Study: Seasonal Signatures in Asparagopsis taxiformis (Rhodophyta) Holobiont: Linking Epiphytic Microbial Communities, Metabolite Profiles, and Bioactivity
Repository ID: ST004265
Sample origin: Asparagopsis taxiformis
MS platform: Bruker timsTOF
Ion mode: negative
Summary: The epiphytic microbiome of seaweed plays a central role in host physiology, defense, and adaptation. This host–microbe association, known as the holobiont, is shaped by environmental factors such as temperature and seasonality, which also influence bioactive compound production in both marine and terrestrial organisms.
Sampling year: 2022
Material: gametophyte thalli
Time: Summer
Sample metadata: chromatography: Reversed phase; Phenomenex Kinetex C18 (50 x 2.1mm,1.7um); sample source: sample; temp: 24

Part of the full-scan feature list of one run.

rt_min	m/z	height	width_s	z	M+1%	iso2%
0.16	264.9259	1.3e3	15	-	-	-
0.26	174.9924	1.6e3	9	-	-	-
0.34	162.9603	1.4e3	10	-	-	-
0.47	292.6915	4.2e3	11	-	-	-
0.47	146.9064	4.2e3	11	-	-	-
0.47	148.9043	4.0e3	11	-	-	-
0.47	299.0993	3.4e3	13	-	-	-
0.50	406.7488	4.1e3	7	-	-	-
0.50	106.9809	4.0e3	9	-	-	-
0.50	507.1938	3.8e3	11	-	-	-
0.50	622.8157	3.5e3	7	-	-	-
0.50	460.8946	3.4e3	9	-	-	-
0.50	540.8985	3.3e3	9	-	-	-
0.50	436.6256	3.2e3	7	-	-	-
0.53	293.7950	4.4e3	7	-	-	-
0.53	507.0444	4.3e3	11	-	-	-
0.53	162.9034	4.2e3	7	-	-	-
0.53	243.0630	4.2e3	7	-	-	-
0.53	559.0979	4.0e3	7	-	-	-
0.53	334.7187	3.6e3	7	-	-	-
0.53	581.0013	3.5e3	7	-	-	-
0.53	330.7216	3.4e3	7	-	-	-
0.53	142.9173	3.0e3	12	-	-	-
0.53	140.9196	3.0e3	11	-	-	-
0.53	326.8346	2.8e3	9	-	-	-
0.53	528.9469	2.7e3	9	-	-	-
0.56	499.0014	4.6e3	11	-	-	-
0.56	446.9437	3.9e3	11	-	-	-
0.56	497.0043	3.6e3	9	-	-	-
0.56	444.9453	3.1e3	11	-	-	-
0.56	350.7350	2.6e3	18	-	-	-
0.56	205.9983	2.4e3	11	-	-	-
0.59	487.0486	4.5e3	9	-	-	-
0.59	348.6693	3.0e3	8	-	-	-
0.59	347.0354	2.5e3	8	-	-	-
0.62	117.0044	4.2e3	9	-	-	-
0.62	259.0166	3.7e3	7	-	-	-
0.62	284.9959	3.4e3	7	-	-	-
0.62	501.0268	2.7e3	9	-	-	-
0.62	289.0095	2.0e3	7	-	-	-
0.62	220.9962	2.0e3	15	-	-	-
0.62	194.9819	1.8e3	7	-	-	-
0.65	178.8444	2.8e3	15	-	-	-
0.68	194.9427	2.2e3	22	-	-	-
0.68	312.8235	2.0e3	39	-	-	-
0.73	388.6638	3.6e3	15	-	-	-
0.83	439.6477	3.1e3	37	-	-	-
0.83	212.8966	1.3e3	6	-	-	-
0.87	444.6430	1.8e3	78	-	-	-
0.90	435.6524	2.6e3	54	-	-	-
0.94	311.7455	2.0e3	31	-	-	-
0.98	199.1705	1.9e3	225	-	-	-
1.04	227.8308	3.6e3	89	-	-	-
1.22	718.3164	1.3e3	10	-	-	-
1.36	344.7408	1.4e3	16	-	-	-
1.36	121.0297	1.3e3	18	-	-	-
1.46	718.3143	1.3e3	8	-	-	-
1.62	531.6298	3.8e3	57	-	-	-
1.67	404.7250	2.7e3	58	-	-	-
1.89	255.2333	1.8e3	87	-	-	-
2.09	312.8230	1.8e3	18	-	-	-
2.10	166.8977	2.1e3	48	-	-	-
2.30	122.9673	1.1e3	5	-	-	-
2.38	246.9296	2.0e3	165	-	-	-
2.40	134.9235	1.6e3	39	-	-	-
2.50	234.9760	1.5e3	12	-	-	-
2.60	100.9732	1.9e3	25	-	-	-
2.66	140.9656	1.3e3	7	-	-	-
2.72	294.9045	1.3e3	7	-	-	-
2.95	170.8451	1.3e3	11	-	-	-
2.95	264.9261	1.1e3	9	-	-	-
3.07	134.9235	1.3e3	23	-	-	-
3.20	306.8983	1.2e3	6	-	-	-
3.22	255.2334	1.6e3	101	-	-	-
3.56	346.8475	1.4e3	6	-	-	-
3.74	144.9757	1.6e3	48	-	-	-
3.77	434.8438	1.1e3	12	-	-	-
3.80	222.9152	4.4e3	187	-	-	-
3.98	100.9858	2.1e3	151	-	-	-
4.03	434.8440	1.3e3	19	-	-	-
4.04	156.9433	1.9e3	111	-	-	-
4.04	170.8452	1.3e3	10	-	-	-
4.04	350.8709	1.2e3	6	-	-	-
4.08	312.9036	1.1e3	12	-	-	-
4.11	328.8798	2.8e3	135	-	-	-
4.11	288.8873	2.0e3	82	-	-	-
4.13	306.8979	1.7e3	21	-	-	-
4.15	264.9261	1.1e3	5	-	-	-
4.18	394.8513	2.7e3	99	-	-	-
4.18	204.9134	1.4e3	21	-	-	-
4.22	400.8683	2.9e3	164	-	-	-
4.22	134.9236	1.1e3	14	-	-	-
4.25	156.9433	1.8e3	42	-	-	-
4.28	255.1143	1.7e3	13	-	-	-
4.30	420.1878	3.6e3	7	-	-	-
4.30	114.9341	1.4e3	24	-	-	-
4.35	306.8973	1.5e3	4	-	-	-
4.42	377.1723	1.7e3	14	-	-	-
4.44	405.1668	3.7e3	20	-	-	-
4.46	427.1487	2.2e3	17	-	-	-
4.47	255.2334	1.3e3	23	-	-	-
4.52	510.5870	3.9e3	15	-	-	-
4.54	508.5885	3.8e3	15	-	-	-
4.54	512.5850	2.0e3	11	-	-	-
4.54	579.2415	1.5e3	9	-	-	-
4.56	347.1250	3.8e3	21	-	-	-
4.58	506.5909	2.1e3	12	-	-	-
4.61	199.1707	1.5e3	14	-	-	-
4.63	180.8270	1.9e3	15	-	-	-
4.64	143.1076	3.8e3	11	-	-	-
4.68	184.8229	1.6e3	36	-	-	-
4.68	218.8311	1.4e3	23	-	-	-
4.70	424.7530	2.8e3	11	-	-	-
4.70	428.7491	2.6e3	10	-	-	-
4.70	400.1615	1.5e3	5	-	-	-
4.76	330.1749	1.4e3	9	-	-	-
4.78	235.0649	1.4e3	9	-	-	-
4.80	157.1237	3.5e3	9	-	-	-
4.85	180.8272	1.4e3	17	-	-	-
4.85	182.9891	1.3e3	22	-	-	-
4.87	204.9135	1.6e3	56	-	-	-
4.87	209.1548	1.4e3	5	-	-	-
4.88	354.8289	1.8e3	4	-	-	-
4.90	533.0799	4.1e3	10	-	-	-
4.90	467.2044	3.5e3	11	-	-	-
4.90	194.0624	3.1e3	9	-	-	-
4.92	435.1781	3.8e3	14	-	-	-
4.92	156.0670	1.9e3	7	-	-	-
4.94	174.8411	1.4e3	45	-	-	-
4.98	146.9492	4.4e3	8	-	-	-
5.01	210.0775	1.5e3	6	-	-	-
5.05	462.6695	2.8e3	7	-	-	-
5.05	154.1236	2.6e3	10	-	-	-
5.05	195.0699	2.5e3	6	-	-	-
5.05	454.6773	2.4e3	6	-	-	-
5.07	199.1816	2.2e3	9	-	-	-
5.07	323.1277	2.0e3	4	-	-	-
5.07	255.2329	1.3e3	8	-	-	-
5.09	369.1165	1.6e3	8	-	-	-
5.11	484.7911	2.1e3	7	-	-	-
5.12	460.6346	3.1e3	8	-	-	-
5.12	462.6330	2.1e3	5	-	-	-
5.12	482.7932	1.9e3	11	-	-	-
5.12	458.6378	1.8e3	7	-	-	-
5.12	226.8306	1.3e3	11	-	-	-
5.14	313.1197	2.0e3	7	-	-	-
5.14	190.0510	1.7e3	4	-	-	-
5.16	299.0448	2.4e3	28	-	-	-
5.16	411.1126	1.6e3	5	-	-	-
5.16	248.7559	1.6e3	11	-	-	-
5.16	254.7497	1.3e3	13	-	-	-
5.18	253.2036	4.1e3	8	-	-	-
5.20	418.7188	1.6e3	6	-	-	-
5.20	158.9493	1.6e3	5	-	-	-
5.22	214.8350	1.4e3	17	-	-	-
5.22	718.3165	1.3e3	7	-	-	-
5.27	261.0599	3.6e3	26	-	-	-
5.29	500.5807	2.0e3	4	-	-	-
5.29	144.9648	1.6e3	106	-	-	-
5.31	504.5768	3.6e3	8	-	-	-
5.31	502.5780	3.5e3	6	-	-	-
5.34	160.8430	2.9e3	31	-	-	-
5.34	376.9928	2.7e3	9	-	-	-
5.34	158.8451	1.6e3	31	-	-	-
5.34	144.9648	1.6e3	106	-	-	-
5.36	249.0794	2.1e3	29	-	-	-
5.38	393.0234	1.9e3	5	-	-	-
5.40	372.6728	3.2e3	37	-	-	-
5.40	114.9341	1.8e3	148	-	-	-
5.40	301.0522	1.6e3	21	-	-	-
5.42	500.1247	2.0e3	7	-	-	-
5.42	546.1120	1.6e3	5	-	-	-
5.42	182.9886	1.4e3	19	-	-	-
5.44	504.6621	4.1e3	7	-	-	-
5.44	506.6600	3.9e3	7	-	-	-
5.44	127.0037	2.0e3	13	-	-	-
5.44	162.8411	1.5e3	26	-	-	-
5.47	220.1467	4.2e3	5	-	-	-
5.47	374.6709	2.1e3	36	-	-	-
5.49	370.6750	2.4e3	34	-	-	-
5.49	351.2172	1.2e3	5	-	-	-
5.51	164.0718	3.4e3	8	-	-	-
5.51	199.1705	1.5e3	67	-	-	-
5.57	367.0429	1.3e3	7	-	-	-
5.59	500.6839	4.5e3	7	-	-	-
5.59	498.6856	3.6e3	8	-	-	-
5.59	600.6829	3.5e3	7	-	-	-
5.59	596.6864	3.3e3	7	-	-	-
5.59	502.6824	3.2e3	7	-	-	-
5.63	261.0778	2.3e3	9	-	-	-
5.63	312.8231	1.1e3	7	-	-	-
5.67	492.5940	2.2e3	10	-	-	-
5.67	494.5920	2.1e3	10	-	-	-
5.68	233.0854	3.6e3	15	-	-	-
5.70	586.6587	2.8e3	6	-	-	-
5.70	195.1390	2.1e3	4	-	-	-
5.72	588.6559	4.6e3	7	-	-	-
5.72	590.6533	3.4e3	7	-	-	-
5.72	140.9783	2.6e3	147	-	-	-
5.72	251.1284	1.8e3	5	-	-	-
5.74	530.5735	2.5e3	5	-	-	-
5.74	532.5721	2.2e3	7	-	-	-
5.74	328.8794	1.6e3	29	-	-	-
5.78	488.8741	2.5e3	12	-	-	-
5.78	251.0963	2.2e3	9	-	-	-
5.80	407.0397	3.5e3	8	-	-	-
5.80	379.0085	3.4e3	9	-	-	-
5.80	253.0933	2.0e3	125	-	-	-
5.80	518.7520	1.8e3	5	-	-	-
5.85	360.9201	2.4e3	5	-	-	-
5.85	180.8271	2.0e3	80	-	-	-
5.85	161.1004	1.5e3	26	-	-	-
5.87	560.7034	4.0e3	10	1	52	-
5.87	564.6999	3.9e3	8	-	-	-
5.87	362.9185	2.4e3	4	-	-	-
5.87	465.1738	2.3e3	4	-	-	-
5.87	365.2336	1.6e3	7	-	-	-
5.90	162.9602	1.9e3	177	-	-	-
5.92	578.5947	3.9e3	7	-	-	-
5.92	582.5910	1.9e3	4	-	-	-
5.92	201.0257	1.5e3	13	-	-	-
5.94	580.5928	3.9e3	7	-	-	-
5.94	576.5967	2.3e3	5	-	-	-
5.97	610.6018	4.5e3	12	1	45	-
5.97	167.1079	3.6e3	6	-	-	-
5.97	614.5980	2.6e3	11	-	-	-
5.97	199.1703	1.3e3	10	-	-	-
5.99	195.1396	2.6e3	5	-	-	-
5.99	248.0807	2.6e3	11	-	-	-
5.99	497.1674	2.5e3	13	-	-	-
5.99	608.6036	2.4e3	11	-	-	-
5.99	249.0775	2.2e3	9	-	-	-
5.99	100.9858	1.9e3	79	-	-	-
5.99	237.0990	1.6e3	17	-	-	-
6.01	334.8967	4.0e3	179	-	-	-
6.01	636.6188	1.4e3	4	-	-	-
6.01	519.1491	1.3e3	6	-	-	-
6.03	656.5897	3.8e3	11	1	50	-
6.03	660.5862	3.5e3	11	-	-	-
6.03	255.1604	2.5e3	8	-	-	-
6.03	312.9145	2.4e3	190	-	-	-
6.03	230.8113	1.9e3	68	-	-	-
6.05	393.2319	3.3e3	7	-	-	-
6.05	125.0241	1.4e3	4	-	-	-
6.05	241.2176	1.4e3	17	-	-	-
6.08	270.2079	4.0e3	11	-	-	-
6.08	528.5531	1.7e3	5	-	-	-
6.10	313.2382	1.4e3	5	-	-	-
6.12	211.1706	3.4e3	6	-	-	-
6.12	367.2492	1.4e3	7	-	-	-
6.12	166.9576	1.3e3	11	-	-	-
6.14	244.9058	1.2e3	18	-	-	-
6.16	294.9042	3.6e3	181	-	-	-
6.16	412.6673	2.5e3	5	-	-	-
6.16	410.6703	2.2e3	5	-	-	-
6.16	414.6660	1.9e3	5	-	-	-
6.20	410.9901	3.6e3	6	-	-	-
6.22	182.8251	3.6e3	130	-	-	-
6.22	184.8229	2.0e3	85	-	-	-
6.24	250.7538	3.6e3	11	-	-	-
6.24	252.7517	2.8e3	11	-	-	-
6.26	326.9064	2.4e3	11	-	-	-
6.26	324.9077	1.5e3	5	-	-	-
6.28	352.2132	3.9e3	5	-	-	-
6.28	634.6200	3.7e3	6	-	-	-
6.28	636.6188	3.6e3	6	-	-	-
6.28	668.5637	1.8e3	6	-	-	-
6.28	632.6231	1.8e3	5	-	-	-
6.30	313.1814	2.3e3	5	-	-	-
6.30	204.9135	2.0e3	93	-	-	-
6.30	670.5631	1.3e3	6	-	-	-
6.32	456.6399	3.9e3	5	-	-	-
6.32	698.5751	3.5e3	7	-	-	-
6.32	524.5490	3.2e3	6	-	-	-
6.32	696.5772	3.2e3	7	-	-	-
6.32	522.5503	2.8e3	5	-	-	-
6.32	454.6420	2.5e3	5	-	-	-
6.32	700.5732	2.1e3	5	-	-	-
6.32	458.6385	2.1e3	5	-	-	-
6.34	239.0602	3.3e3	6	-	-	-
6.36	228.8134	1.9e3	66	-	-	-
6.36	276.7996	1.6e3	66	-	-	-
6.38	259.1918	3.6e3	36	-	-	-
6.43	725.3430	2.1e3	5	-	-	-
6.49	655.3012	2.9e3	4	-	-	-
6.52	691.2979	2.3e3	4	-	-	-
6.54	271.2282	1.9e3	10	-	-	-
6.54	257.1548	1.9e3	4	-	-	-
6.58	403.1766	1.8e3	6	-	-	-
6.60	309.1536	2.5e3	15	-	-	-
6.62	278.1877	2.6e3	15	-	-	-
6.62	622.9941	2.5e3	5	-	-	-
6.62	467.0896	2.1e3	5	-	-	-
6.62	465.0921	1.8e3	6	-	-	-
6.64	771.3394	4.0e3	5	-	-	-
6.64	425.1581	3.9e3	6	-	-	-
6.64	328.9218	3.0e3	12	-	-	-
6.64	431.1706	2.9e3	6	-	-	-
6.64	115.0401	2.7e3	5	-	-	-
6.66	421.1286	2.6e3	9	-	-	-
6.66	236.1057	1.3e3	42	-	-	-
6.69	367.2164	3.4e3	8	-	-	-
6.69	305.1409	2.9e3	5	-	-	-
6.69	443.1100	2.6e3	10	-	-	-
6.69	350.2340	2.5e3	8	-	-	-
6.73	716.4636	3.6e3	6	-	-	-
6.73	718.4619	2.7e3	6	-	-	-
6.73	714.4652	2.6e3	5	-	-	-
6.75	601.2675	2.6e3	6	-	-	-
6.75	295.2285	2.0e3	6	-	-	-
6.77	553.2697	3.7e3	8	-	-	-
6.77	337.2056	2.2e3	5	-	-	-
6.77	194.9060	1.4e3	11	-	-	-
6.81	211.1339	4.6e3	6	-	-	-
6.81	267.1969	3.6e3	5	-	-	-
6.81	529.2576	2.8e3	5	-	-	-
6.81	289.1084	1.8e3	6	-	-	-
6.83	539.2724	4.0e3	6	-	-	-
6.83	395.2441	3.4e3	5	-	-	-
6.83	561.2539	3.1e3	6	-	-	-
6.85	323.1695	2.6e3	16	-	-	-
6.87	276.1407	4.1e3	10	-	-	-
6.89	144.9649	1.4e3	21	-	-	-
6.91	369.1720	4.2e3	9	-	-	-
6.91	433.1646	2.7e3	9	-	-	-
6.91	485.2767	2.5e3	18	-	-	-
6.91	269.2127	2.3e3	20	-	-	-
6.91	523.0980	1.9e3	5	-	-	-
6.91	281.2131	1.8e3	6	-	-	-
6.91	395.1516	1.4e3	7	-	-	-
6.93	393.1720	3.2e3	8	-	-	-
6.93	293.2127	3.0e3	12	-	-	-
6.93	369.1277	1.9e3	7	-	-	-
6.95	279.1640	2.9e3	12	-	-	-
6.95	685.3154	2.3e3	7	-	-	-
7.00	317.2133	3.1e3	12	-	-	-
7.03	365.1648	3.0e3	29	-	-	-
7.03	639.2412	2.3e3	8	-	-	-
7.03	288.2263	2.2e3	50	-	-	-
7.05	336.9852	3.1e3	6	-	-	-
7.05	637.2884	2.2e3	8	-	-	-
7.05	337.1846	2.1e3	12	-	-	-
7.08	505.2551	2.6e3	6	-	-	-
7.08	687.2832	1.7e3	9	-	-	-
7.11	725.3433	4.2e3	6	-	-	-
7.13	683.3331	2.5e3	9	-	-	-
7.13	282.1591	2.1e3	6	-	-	-
7.16	449.1597	4.5e3	10	-	-	-
7.16	383.1874	4.3e3	9	-	-	-
7.16	673.3580	3.5e3	6	-	-	-
7.16	471.1413	3.5e3	12	-	-	-
7.16	409.1668	1.6e3	6	-	-	-
7.18	407.1878	3.1e3	11	-	-	-
7.18	447.1807	2.5e3	7	-	-	-
7.18	290.1567	2.2e3	9	-	-	-
7.18	713.3471	1.8e3	6	-	-	-
7.18	487.2905	1.7e3	8	-	-	-
7.18	383.1428	1.6e3	6	-	-	-
7.21	591.3010	4.3e3	7	-	-	-
7.21	741.3749	2.0e3	7	-	-	-
7.23	253.0928	1.2e3	6	-	-	-
7.25	343.1919	2.5e3	5	-	-	-
7.25	326.2705	2.5e3	5	-	-	-
7.25	383.2442	2.3e3	10	-	-	-
7.30	509.2889	3.4e3	13	-	-	-
7.30	739.3572	2.0e3	5	-	-	-
7.30	114.9340	1.6e3	32	-	-	-
7.38	699.3811	4.5e3	5	-	-	-
7.38	485.2805	3.2e3	13	-	-	-
7.38	697.3425	2.8e3	9	-	-	-
7.38	707.3321	2.2e3	9	-	-	-
7.38	779.4067	1.5e3	5	-	-	-
7.38	236.1059	1.1e3	6	-	-	-
7.40	833.2825	3.0e3	5	-	-	-
7.40	831.2838	2.8e3	6	-	-	-
7.40	689.3526	2.3e3	5	-	-	-
7.40	469.2819	1.3e3	13	-	-	-
7.42	397.2028	2.6e3	8	-	-	-
7.42	463.1750	2.4e3	8	-	-	-
7.42	485.1573	2.3e3	8	-	-	-
7.44	759.3395	4.3e3	6	-	-	-
7.44	285.2436	4.3e3	11	-	-	-
7.44	679.3378	3.7e3	7	-	-	-
7.44	463.2913	2.8e3	11	-	-	-
7.46	817.2856	4.0e3	6	-	-	-
7.46	815.2885	3.7e3	6	-	-	-
7.46	328.1824	3.0e3	6	-	-	-
7.46	170.8452	2.7e3	204	-	-	-
7.46	523.3103	2.2e3	12	-	-	-
7.46	935.5007	1.3e3	7	-	-	-
7.48	653.3011	3.3e3	6	-	-	-
7.48	785.3726	3.0e3	7	-	-	-
7.50	297.1861	1.7e3	5	-	-	-
7.50	267.2331	1.6e3	11	-	-	-
7.52	583.3156	4.3e3	8	1	37	-
7.52	402.2676	3.0e3	6	-	-	-
7.52	657.3851	2.9e3	10	-	-	-
7.52	457.7410	2.2e3	21	-	-	-
7.52	819.2867	1.8e3	8	-	-	-
7.52	301.2170	1.7e3	8	-	-	-
